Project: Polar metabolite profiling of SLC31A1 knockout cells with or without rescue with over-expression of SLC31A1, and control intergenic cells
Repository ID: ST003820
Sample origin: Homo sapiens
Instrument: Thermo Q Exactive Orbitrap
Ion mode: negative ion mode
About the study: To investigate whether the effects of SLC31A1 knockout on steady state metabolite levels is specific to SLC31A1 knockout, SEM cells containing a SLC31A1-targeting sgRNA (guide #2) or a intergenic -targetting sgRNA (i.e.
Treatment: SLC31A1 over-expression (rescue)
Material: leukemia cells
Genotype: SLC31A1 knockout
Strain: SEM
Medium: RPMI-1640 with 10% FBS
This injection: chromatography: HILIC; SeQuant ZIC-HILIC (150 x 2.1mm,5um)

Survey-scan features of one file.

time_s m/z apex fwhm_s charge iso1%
547 279.016 5.2e5 12 - -
547 345.995 4.1e5 10 - -
547 260.934 3.0e5 11 - -
548 295.885 3.0e6 22 - -
548 297.883 2.7e6 22 - -
548 486.976 6.5e5 10 1 17
548 625.950 5.9e5 8 1 17
548 113.024 3.6e5 29 - -
549 472.064 6.9e5 13 1 22
550 80.965 1.3e6 29 - -
550 123.902 1.2e6 40 - -
550 309.916 9.4e5 10 - -
550 282.993 6.3e5 22 - -
550 299.880 5.3e5 23 - -
550 171.030 5.1e5 14 - -
550 359.975 3.6e5 13 - -
551 349.059 5.5e5 9 - -
551 335.062 5.4e5 12 - -
551 168.043 2.8e6 13 - -
551 360.971 1.3e6 16 1 15
551 342.960 7.9e5 20 - -
551 192.051 6.6e5 14 - -
551 166.054 6.0e5 50 - -
551 240.001 5.9e5 13 - -
551 235.046 5.8e5 14 - -
551 141.980 5.5e5 16 - -
551 278.981 5.5e5 10 - -
551 307.031 4.0e5 8 - -
553 346.056 2.4e6 13 - -
553 264.983 7.3e5 19 - -
553 244.046 4.2e5 13 - -
554 503.056 6.9e5 3 - -
554 576.031 2.8e5 16 - -
554 127.051 3.0e6 6 - -
554 138.020 2.8e6 6 - -
554 263.041 4.9e5 13 - -
554 727.045 4.8e5 22 - -
554 112.999 4.2e5 99 - -
554 197.977 3.7e5 19 - -
554 321.027 3.7e5 23 - -
554 116.035 2.9e5 54 - -
554 202.036 2.5e5 13 - -
556 321.080 2.5e6 15 1 11
556 430.997 8.3e5 40 - -
556 245.078 5.7e5 10 - -
556 125.900 4.7e5 26 - -
556 125.007 4.2e5 13 - -
556 333.058 3.3e5 10 - -
556 347.060 3.3e5 12 - -
556 234.062 3.2e5 10 - -
556 145.055 2.9e5 6 - -
556 153.991 2.9e5 32 - -
558 167.044 1.5e6 13 - -
558 165.019 9.6e5 16 - -
558 313.113 5.7e5 7 - -
558 121.029 5.2e5 14 - -
558 124.040 2.9e5 91 - -
558 163.113 2.5e5 18 - -
559 146.065 2.3e6 13 1 14
559 96.977 1.1e6 24 - -
559 292.059 8.3e5 10 - -
559 199.036 7.6e5 13 - -
559 215.067 6.6e5 11 - -
559 123.009 5.1e5 18 - -
559 698.080 4.5e5 14 1 30
559 146.059 3.5e5 11 - -
559 331.056 3.5e5 10 - -
559 182.987 3.3e5 13 - -
559 296.056 3.2e5 8 - -
559 145.056 3.1e5 8 - -
559 251.986 2.9e5 16 - -
559 149.009 2.6e5 14 - -
559 250.057 2.5e5 19 - -
561 141.019 6.7e5 16 - -
561 190.036 4.7e5 61 - -
561 199.025 3.9e5 14 - -
561 259.057 3.7e5 11 - -
561 124.002 3.2e5 8 - -
562 252.983 1.2e6 20 - -
562 379.978 6.2e5 43 - -
562 95.980 1.9e6 257 - -
562 119.035 7.9e5 21 - -
562 224.024 6.4e5 13 - -
562 194.013 5.2e5 10 - -
562 787.117 5.2e5 13 1 36
562 157.014 4.5e5 16 - -
562 169.008 3.8e5 51 - -
562 286.978 2.8e5 10 - -
564 372.971 7.6e5 19 - -
564 232.925 3.0e5 22 - -
565 249.022 1.1e6 10 - -
565 297.973 3.0e5 16 - -
566 125.007 7.5e5 13 - -
566 519.980 6.5e5 8 1 17
566 203.020 5.5e5 27 - -
566 339.074 5.4e5 4 - -
566 257.078 4.7e5 11 - -
566 351.038 4.5e5 4 - -
566 459.091 4.3e5 14 - -
566 303.036 4.0e5 13 - -
